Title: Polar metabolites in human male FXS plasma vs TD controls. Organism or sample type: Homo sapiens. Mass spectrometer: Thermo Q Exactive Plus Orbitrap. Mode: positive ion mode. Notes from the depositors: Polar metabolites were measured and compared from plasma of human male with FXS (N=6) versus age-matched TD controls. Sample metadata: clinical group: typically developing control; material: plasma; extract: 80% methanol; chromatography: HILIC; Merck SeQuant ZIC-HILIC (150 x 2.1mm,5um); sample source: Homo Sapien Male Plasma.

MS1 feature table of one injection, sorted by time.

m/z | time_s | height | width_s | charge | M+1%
295.226 | 110 | 5.5e5 | 14 | 1 | 29
663.452 | 110 | 5.1e5 | 10 | 1 | 48
592.493 | 110 | 4.7e5 | 10 | 1 | 36
558.475 | 110 | 4.6e5 | 10 | - | -
253.252 | 110 | 4.5e5 | 9 | - | -
551.467 | 110 | 4.4e5 | 9 | 1 | 34
95.086 | 110 | 4.4e5 | 20 | - | -
225.185 | 110 | 4.2e5 | 13 | - | -
315.253 | 110 | 4.1e5 | 10 | - | -
573.451 | 110 | 3.9e5 | 10 | 1 | 44
591.461 | 110 | 3.9e5 | 13 | 1 | 44
334.294 | 110 | 3.8e5 | 9 | - | -
435.346 | 110 | 3.6e5 | 11 | 1 | 29
81.070 | 110 | 3.0e5 | 17 | - | -
181.158 | 110 | 2.9e5 | 10 | - | -
87.174 | 110 | 2.9e5 | 11 | - | -
533.456 | 110 | 2.8e5 | 9 | - | -
567.461 | 110 | 2.8e5 | 10 | - | -
586.503 | 110 | 2.6e5 | 11 | 1 | 50
199.169 | 110 | 2.6e5 | 11 | - | -
89.617 | 110 | 2.6e5 | 13 | - | -
161.132 | 110 | 2.4e5 | 14 | - | -
547.435 | 110 | 2.3e5 | 10 | - | -
429.372 | 110 | 2.2e5 | 14 | - | -
421.367 | 110 | 1.8e5 | 7 | - | -
147.117 | 110 | 1.8e5 | 7 | - | -
680.479 | 110 | 1.7e5 | 9 | - | -
97.101 | 110 | 1.6e5 | 11 | - | -
740.521 | 110 | 1.6e5 | 13 | - | -
589.445 | 110 | 1.5e5 | 10 | - | -
419.351 | 110 | 1.3e5 | 7 | - | -
175.148 | 110 | 1.3e5 | 13 | - | -
566.477 | 110 | 1.3e5 | 6 | - | -
111.117 | 110 | 1.2e5 | 9 | - | -
628.513 | 110 | 1.2e5 | 13 | - | -
590.477 | 110 | 1.2e5 | 9 | - | -
298.274 | 110 | 1.2e5 | 11 | - | -
532.440 | 110 | 1.2e5 | 11 | - | -
423.383 | 110 | 1.1e5 | 9 | - | -
87.399 | 111 | 5.5e5 | 6 | - | -
405.372 | 111 | 4.9e5 | 9 | - | -
90.066 | 111 | 4.6e5 | 6 | - | -
503.409 | 111 | 3.8e5 | 13 | 1 | 37
541.446 | 111 | 3.8e5 | 13 | - | -
86.950 | 111 | 3.7e5 | 6 | - | -
505.425 | 111 | 3.5e5 | 13 | 1 | 35
189.164 | 111 | 3.5e5 | 11 | - | -
549.451 | 111 | 3.3e5 | 10 | 1 | 47
752.557 | 111 | 3.1e5 | 7 | 1 | 53
750.542 | 111 | 3.0e5 | 10 | - | -
163.148 | 111 | 2.9e5 | 13 | - | -
724.527 | 111 | 2.8e5 | 9 | 1 | 54
584.488 | 111 | 2.7e5 | 13 | - | -
536.430 | 111 | 2.6e5 | 11 | - | -
501.394 | 111 | 2.6e5 | 16 | - | -
497.420 | 111 | 1.9e5 | 8 | - | -
407.388 | 111 | 1.8e5 | 7 | - | -
525.452 | 111 | 1.7e5 | 6 | - | -
261.221 | 111 | 1.7e5 | 11 | - | -
820.522 | 111 | 1.6e5 | 7 | - | -
193.159 | 111 | 1.5e5 | 17 | - | -
253.216 | 111 | 1.5e5 | 8 | - | -
195.138 | 111 | 1.4e5 | 21 | - | -
609.471 | 111 | 8.6e4 | 6 | - | -
530.347 | 113 | 5.5e5 | 13 | 1 | 40
109.101 | 113 | 4.1e5 | 20 | - | -
517.388 | 113 | 3.1e5 | 16 | - | -
391.356 | 113 | 2.4e5 | 11 | - | -
512.431 | 113 | 2.4e5 | 14 | - | -
337.200 | 113 | 2.2e5 | 17 | - | -
540.462 | 113 | 2.1e5 | 10 | 1 | 51
538.446 | 113 | 2.0e5 | 16 | 1 | 51
554.441 | 113 | 1.8e5 | 10 | - | -
171.138 | 113 | 1.8e5 | 13 | - | -
508.399 | 113 | 1.7e5 | 11 | - | -
189.112 | 113 | 1.5e5 | 17 | - | -
149.132 | 113 | 1.4e5 | 14 | - | -
778.537 | 113 | 1.4e5 | 10 | - | -
564.462 | 113 | 1.4e5 | 10 | - | -
486.415 | 113 | 1.2e5 | 6 | - | -
529.425 | 113 | 1.0e5 | 6 | - | -
133.101 | 114 | 5.1e5 | 13 | - | -
493.388 | 114 | 4.8e5 | 13 | 1 | 38
491.372 | 114 | 4.7e5 | 13 | 1 | 32
768.552 | 114 | 4.4e5 | 14 | - | -
87.511 | 114 | 4.0e5 | 7 | - | -
463.341 | 114 | 3.8e5 | 14 | - | -
89.842 | 114 | 3.6e5 | 13 | - | -
820.619 | 114 | 3.5e5 | 16 | 1 | 48
770.566 | 114 | 3.3e5 | 14 | 1 | 53
790.573 | 114 | 3.3e5 | 14 | 1 | 62
179.143 | 114 | 3.0e5 | 14 | - | -
484.399 | 114 | 2.9e5 | 11 | 1 | 36
89.730 | 114 | 2.8e5 | 11 | - | -
477.393 | 114 | 2.7e5 | 13 | - | -
482.383 | 114 | 2.7e5 | 13 | - | -
475.378 | 114 | 2.5e5 | 13 | - | -
399.250 | 114 | 2.5e5 | 10 | - | -
149.096 | 114 | 2.4e5 | 16 | - | -
165.127 | 114 | 2.4e5 | 10 | - | -
107.086 | 114 | 2.4e5 | 21 | - | -
822.635 | 114 | 2.3e5 | 13 | - | -
510.415 | 114 | 2.2e5 | 13 | - | -
487.399 | 114 | 2.2e5 | 13 | - | -
403.356 | 114 | 2.1e5 | 14 | - | -
820.582 | 114 | 2.1e5 | 14 | - | -
256.109 | 114 | 2.0e5 | 10 | - | -
431.351 | 114 | 2.0e5 | 14 | - | -
86.728 | 114 | 2.0e5 | 16 | - | -
135.117 | 114 | 1.8e5 | 18 | - | -
755.540 | 114 | 1.8e5 | 14 | - | -
205.158 | 114 | 1.8e5 | 13 | - | -
453.357 | 114 | 1.7e5 | 13 | - | -
511.399 | 114 | 1.7e5 | 7 | - | -
792.552 | 114 | 1.7e5 | 6 | - | -
151.112 | 114 | 1.7e5 | 17 | - | -
153.127 | 114 | 1.7e5 | 20 | - | -
125.096 | 114 | 1.6e5 | 16 | - | -
293.211 | 114 | 1.6e5 | 16 | - | -
226.180 | 114 | 1.6e5 | 10 | - | -
331.190 | 114 | 1.6e5 | 6 | - | -
764.557 | 114 | 1.5e5 | 14 | - | -
556.457 | 114 | 1.5e5 | 11 | - | -
822.596 | 114 | 1.4e5 | 11 | - | -
816.587 | 114 | 1.3e5 | 13 | - | -
171.101 | 114 | 1.3e5 | 20 | - | -
241.179 | 114 | 1.2e5 | 10 | - | -
88.289 | 114 | 1.1e5 | 7 | - | -
83.086 | 114 | 1.1e5 | 14 | - | -
379.284 | 114 | 9.6e4 | 10 | - | -
804.552 | 116 | 5.4e5 | 18 | 1 | 41
87.287 | 116 | 4.3e5 | 14 | - | -
537.414 | 116 | 3.8e5 | 14 | 1 | 34
818.603 | 116 | 3.7e5 | 13 | 1 | 65
433.367 | 116 | 3.1e5 | 14 | - | -
706.537 | 116 | 3.0e5 | 18 | 1 | 48
293.190 | 116 | 3.0e5 | 10 | - | -
451.378 | 116 | 2.8e5 | 11 | - | -
123.117 | 116 | 2.3e5 | 18 | - | -
441.357 | 116 | 2.3e5 | 11 | - | -
483.367 | 116 | 1.7e5 | 14 | - | -
480.367 | 116 | 1.4e5 | 11 | - | -
514.446 | 116 | 1.4e5 | 14 | - | -
84.061 | 116 | 1.2e5 | 11 | - | -
530.441 | 116 | 1.1e5 | 8 | - | -
85.174 | 116 | 1.1e5 | 14 | - | -
189.891 | 116 | 9.6e4 | 11 | - | -
118.065 | 117 | 4.7e5 | 21 | - | -
746.567 | 117 | 4.5e5 | 20 | 1 | 46
447.346 | 117 | 4.0e5 | 16 | 1 | 35
535.399 | 117 | 3.4e5 | 14 | 1 | 57
119.086 | 117 | 3.1e5 | 17 | - | -
84.620 | 117 | 2.7e5 | 8 | - | -
831.571 | 117 | 2.6e5 | 14 | - | -
437.325 | 117 | 2.4e5 | 7 | - | -
421.317 | 117 | 2.4e5 | 7 | - | -
189.640 | 117 | 2.3e5 | 17 | - | -
665.244 | 117 | 2.1e5 | 13 | - | -
485.383 | 117 | 2.1e5 | 16 | - | -
526.410 | 117 | 1.8e5 | 16 | - | -
121.101 | 117 | 1.7e5 | 26 | - | -
89.954 | 117 | 1.6e5 | 10 | - | -
455.372 | 117 | 1.6e5 | 11 | - | -
754.572 | 117 | 1.5e5 | 16 | - | -
459.367 | 117 | 1.5e5 | 8 | - | -
167.106 | 117 | 1.4e5 | 16 | - | -
499.268 | 117 | 1.4e5 | 7 | - | -
139.112 | 117 | 1.3e5 | 17 | - | -
499.379 | 117 | 1.2e5 | 7 | - | -
246.229 | 117 | 1.1e5 | 10 | - | -
195.640 | 117 | 1.0e5 | 7 | - | -
416.227 | 117 | 9.7e4 | 8 | - | -
134.081 | 117 | 9.7e4 | 10 | - | -
84.395 | 118 | 4.9e5 | 16 | - | -
734.568 | 118 | 4.9e5 | 18 | 1 | 53
584.262 | 118 | 3.6e5 | 13 | - | -
221.153 | 118 | 3.5e5 | 17 | - | -
754.537 | 118 | 3.1e5 | 14 | - | -
439.341 | 118 | 2.4e5 | 11 | - | -
269.226 | 118 | 2.4e5 | 13 | - | -
84.286 | 118 | 2.3e5 | 10 | - | -
239.164 | 118 | 2.2e5 | 13 | - | -
369.351 | 118 | 2.2e5 | 33 | - | -
466.360 | 118 | 2.0e5 | 13 | - | -
769.556 | 118 | 2.0e5 | 18 | - | -
421.331 | 118 | 1.8e5 | 11 | - | -
353.195 | 118 | 1.7e5 | 11 | - | -
460.269 | 118 | 1.7e5 | 10 | - | -
507.367 | 118 | 1.7e5 | 11 | - | -
473.362 | 118 | 1.7e5 | 7 | - | -
498.378 | 118 | 1.5e5 | 8 | - | -
489.356 | 118 | 1.5e5 | 13 | - | -
137.096 | 118 | 1.5e5 | 17 | - | -
451.341 | 118 | 1.5e5 | 7 | - | -
461.325 | 118 | 1.2e5 | 10 | - | -
758.625 | 120 | 4.6e5 | 13 | - | -
249.184 | 120 | 4.1e5 | 16 | - | -
121.065 | 120 | 3.9e5 | 11 | - | -
246.152 | 120 | 3.9e5 | 9 | - | -
159.065 | 120 | 3.5e5 | 7 | - | -
258.242 | 120 | 3.4e5 | 10 | - | -
97.065 | 120 | 2.2e5 | 16 | - | -
283.117 | 120 | 1.4e5 | 11 | - | -
505.350 | 120 | 1.3e5 | 11 | - | -
533.383 | 120 | 1.3e5 | 17 | - | -
267.195 | 120 | 1.1e5 | 10 | - | -
93.070 | 120 | 1.1e5 | 20 | - | -
267.122 | 121 | 4.6e5 | 9 | - | -
209.059 | 121 | 2.3e5 | 9 | - | -
232.136 | 121 | 1.5e5 | 9 | - | -
419.315 | 121 | 1.4e5 | 7 | - | -
113.060 | 121 | 1.4e5 | 16 | - | -
470.106 | 121 | 1.3e5 | 7 | - | -
193.133 | 121 | 8.5e4 | 9 | - | -
288.253 | 123 | 5.4e5 | 11 | - | -
258.115 | 123 | 4.9e5 | 7 | - | -
468.110 | 123 | 4.3e5 | 9 | - | -
183.078 | 123 | 3.1e5 | 9 | - | -
316.211 | 123 | 2.7e5 | 10 | - | -
77.950 | 123 | 2.1e5 | 10 | - | -
401.159 | 123 | 1.9e5 | 10 | - | -
111.081 | 123 | 1.6e5 | 13 | - | -
416.315 | 123 | 1.5e5 | 7 | - | -
369.169 | 123 | 1.4e5 | 7 | - | -
78.286 | 123 | 1.1e5 | 7 | - | -
715.574 | 123 | 1.1e5 | 9 | - | -
105.045 | 123 | 9.7e4 | 14 | - | -
731.604 | 124 | 5.6e5 | 26 | 1 | 41
673.527 | 124 | 5.5e5 | 10 | 1 | 38
518.493 | 124 | 4.6e5 | 11 | 1 | 35
123.080 | 124 | 3.5e5 | 18 | - | -
492.477 | 124 | 3.0e5 | 11 | - | -
228.195 | 124 | 2.9e5 | 23 | - | -
757.620 | 124 | 2.8e5 | 17 | - | -
172.169 | 124 | 2.4e5 | 7 | - | -
312.159 | 124 | 1.6e5 | 9 | - | -
119.049 | 124 | 1.6e5 | 10 | - | -
228.232 | 124 | 1.5e5 | 11 | - | -
75.060 | 124 | 1.4e5 | 7 | - | -
115.075 | 124 | 1.1e5 | 9 | - | -
428.373 | 126 | 4.6e5 | 13 | - | -
184.052 | 126 | 3.6e5 | 13 | - | -
78.174 | 126 | 3.0e5 | 11 | - | -
647.511 | 126 | 2.7e5 | 11 | - | -
218.121 | 126 | 2.2e5 | 7 | - | -
799.667 | 126 | 2.0e5 | 9 | - | -
727.574 | 126 | 2.0e5 | 13 | - | -
255.158 | 126 | 1.6e5 | 9 | - | -
442.160 | 126 | 1.5e5 | 7 | - | -
99.044 | 126 | 1.5e5 | 11 | - | -
526.292 | 127 | 5.5e5 | 10 | 1 | 35
572.370 | 127 | 3.7e5 | 13 | - | -
279.093 | 127 | 3.4e5 | 10 | - | -
550.386 | 127 | 3.4e5 | 13 | - | -
506.360 | 127 | 3.3e5 | 10 | - | -
552.401 | 127 | 3.3e5 | 10 | - | -
759.631 | 127 | 2.5e5 | 23 | - | -
538.386 | 127 | 2.2e5 | 9 | - | -
218.154 | 127 | 1.7e5 | 6 | - | -
717.589 | 127 | 1.7e5 | 11 | - | -
78.286 | 127 | 1.3e5 | 6 | - | -
813.681 | 128 | 5.2e5 | 23 | 1 | 52
424.341 | 128 | 4.0e5 | 13 | - | -
536.370 | 128 | 3.0e5 | 6 | - | -
787.664 | 128 | 2.5e5 | 27 | 1 | 72
551.391 | 128 | 2.0e5 | 10 | - | -
504.308 | 128 | 1.8e5 | 10 | - | -
140.011 | 128 | 1.8e5 | 23 | - | -
131.091 | 128 | 1.2e5 | 10 | - | -
289.118 | 130 | 2.8e5 | 8 | - | -
104.104 | 130 | 1.4e5 | 7 | - | -
130.083 | 131 | 3.3e5 | 13 | - | -
479.333 | 131 | 2.4e5 | 10 | - | -
448.305 | 131 | 2.2e5 | 7 | - | -
427.360 | 131 | 2.0e5 | 13 | - | -
307.028 | 131 | 1.7e5 | 11 | - | -
800.671 | 131 | 1.4e5 | 10 | - | -
127.031 | 131 | 1.4e5 | 11 | - | -
182.081 | 131 | 1.3e5 | 23 | - | -
130.587 | 131 | 9.7e4 | 8 | - | -
396.310 | 133 | 4.1e5 | 10 | 1 | 37
124.084 | 133 | 3.9e5 | 13 | - | -
991.670 | 133 | 3.1e5 | 10 | 1 | 77
583.254 | 133 | 3.1e5 | 14 | - | -
502.329 | 133 | 3.0e5 | 10 | - | -
394.294 | 133 | 2.2e5 | 11 | - | -
371.326 | 133 | 1.6e5 | 8 | - | -
650.394 | 133 | 1.4e5 | 13 | - | -
124.334 | 133 | 1.2e5 | 8 | - | -
786.657 | 134 | 2.5e5 | 11 | - | -
503.333 | 134 | 1.6e5 | 11 | - | -
272.258 | 134 | 1.1e5 | 10 | - | -
534.295 | 135 | 5.3e5 | 27 | - | -
230.247 | 135 | 4.3e5 | 11 | - | -
558.295 | 135 | 3.8e5 | 23 | - | -
815.694 | 135 | 1.2e5 | 14 | - | -
333.144 | 137 | 4.7e5 | 11 | - | -
540.365 | 137 | 3.0e5 | 10 | - | -
432.279 | 137 | 2.6e5 | 11 | - | -
358.294 | 137 | 2.3e5 | 9 | - | -
301.284 | 137 | 2.3e5 | 10 | - | -
190.089 | 137 | 1.8e5 | 7 | - | -
106.053 | 137 | 9.2e4 | 9 | - | -
244.190 | 138 | 4.2e5 | 9 | - | -
388.253 | 138 | 3.7e5 | 10 | - | -
598.316 | 138 | 2.4e5 | 14 | - | -
464.217 | 138 | 1.6e5 | 7 | - | -
388.153 | 138 | 1.6e5 | 10 | - | -
274.274 | 138 | 1.1e5 | 6 | - | -
799.667 | 138 | 1.0e5 | 13 | - | -
240.232 | 138 | 9.6e4 | 10 | - | -
270.089 | 140 | 4.9e5 | 11 | - | -
574.317 | 140 | 3.0e5 | 16 | - | -
366.336 | 140 | 2.8e5 | 17 | - | -
417.154 | 140 | 1.9e5 | 7 | - | -
304.248 | 140 | 1.7e5 | 10 | - | -
272.086 | 140 | 1.6e5 | 10 | - | -
87.399 | 140 | 1.6e5 | 10 | - | -
211.144 | 140 | 1.3e5 | 9 | - | -
165.031 | 140 | 1.1e5 | 6 | - | -
633.254 | 140 | 1.1e5 | 9 | - | -
560.310 | 140 | 9.0e4 | 17 | - | -
434.180 | 140 | 8.5e4 | 7 | - | -
366.263 | 141 | 3.7e5 | 11 | - | -
406.163 | 141 | 3.5e5 | 13 | - | -
595.348 | 141 | 2.4e5 | 7 | - | -
535.298 | 141 | 1.6e5 | 23 | - | -
166.042 | 141 | 1.6e5 | 18 | - | -
396.201 | 141 | 1.5e5 | 10 | - | -
379.174 | 141 | 1.2e5 | 9 | - | -
313.175 | 141 | 1.0e5 | 139 | - | -
240.142 | 141 | 8.1e4 | 10 | - | -
112.051 | 141 | 7.6e4 | 6 | - | -
340.248 | 143 | 4.8e5 | 9 | - | -
593.333 | 143 | 3.6e5 | 7 | - | -
221.170 | 143 | 3.1e5 | 10 | - | -
287.232 | 143 | 2.6e5 | 6 | - | -
201.160 | 143 | 2.6e5 | 7 | - | -
458.347 | 143 | 2.4e5 | 7 | - | -
274.101 | 143 | 2.1e5 | 13 | - | -
212.164 | 143 | 1.7e5 | 7 | - | -
327.201 | 143 | 1.6e5 | 7 | - | -
271.165 | 143 | 1.4e5 | 9 | - | -
559.298 | 143 | 1.3e5 | 6 | - | -
184.060 | 144 | 4.3e5 | 7 | - | -
283.175 | 144 | 3.4e5 | 7 | - | -
386.289 | 144 | 3.3e5 | 9 | - | -
197.128 | 144 | 3.2e5 | 13 | - | -
300.201 | 144 | 3.2e5 | 7 | - | -
254.094 | 144 | 2.8e5 | 17 | - | -
456.331 | 144 | 2.7e5 | 7 | - | -
245.186 | 144 | 2.4e5 | 9 | - | -
478.208 | 144 | 2.0e5 | 7 | - | -
85.027 | 144 | 1.9e5 | 10 | - | -
257.174 | 144 | 1.8e5 | 7 | - | -
168.065 | 144 | 1.6e5 | 14 | - | -
95.086 | 144 | 1.1e5 | 10 | - | -
190.050 | 144 | 1.1e5 | 9 | - | -
227.139 | 144 | 1.1e5 | 30 | - | -
400.243 | 144 | 1.1e5 | 57 | - | -
257.149 | 145 | 5.0e5 | 7 | - | -
299.139 | 145 | 4.3e5 | 16 | - | -
258.125 | 145 | 4.2e5 | 21 | 1 | 18
85.028 | 145 | 2.7e5 | 7 | - | -
601.265 | 145 | 2.6e5 | 6 | - | -
196.084 | 145 | 2.1e5 | 7 | - | -
79.061 | 145 | 2.1e5 | 6 | - | -
180.102 | 145 | 1.9e5 | 14 | - | -
466.316 | 145 | 1.9e5 | 6 | - | -
206.081 | 145 | 1.7e5 | 11 | - | -
388.305 | 145 | 1.7e5 | 7 | - | -
476.191 | 145 | 1.7e5 | 7 | - | -
352.165 | 145 | 1.6e5 | 13 | - | -
306.263 | 145 | 1.5e5 | 9 | - | -
168.102 | 145 | 1.4e5 | 26 | - | -
109.101 | 145 | 1.4e5 | 14 | - | -
202.143 | 145 | 1.3e5 | 10 | - | -
209.128 | 145 | 1.2e5 | 13 | - | -
172.133 | 145 | 1.2e5 | 21 | - | -
186.112 | 145 | 1.1e5 | 19 | - | -
133.101 | 145 | 9.2e4 | 21 | - | -
418.162 | 147 | 5.3e5 | 7 | - | -
158.117 | 147 | 5.1e5 | 9 | - | -
380.255 | 147 | 4.6e5 | 7 | - | -
194.081 | 147 | 3.9e5 | 7 | - | -
358.258 | 147 | 3.6e5 | 7 | - | -
360.274 | 147 | 2.7e5 | 7 | - | -
140.107 | 147 | 2.7e5 | 11 | - | -
202.086 | 147 | 2.4e5 | 6 | - | -
204.138 | 147 | 2.0e5 | 29 | - | -
301.118 | 147 | 1.8e5 | 9 | - | -
231.170 | 147 | 1.4e5 | 6 | - | -
759.635 | 147 | 1.3e5 | 13 | - | -
156.138 | 147 | 1.1e5 | 9 | - | -
242.175 | 147 | 1.0e5 | 6 | - | -
198.112 | 147 | 1.0e5 | 13 | - | -
824.554 | 147 | 1.0e5 | 23 | - | -
128.107 | 147 | 9.9e4 | 11 | - | -
332.242 | 148 | 4.7e5 | 9 | - | -
243.134 | 148 | 3.3e5 | 11 | - | -
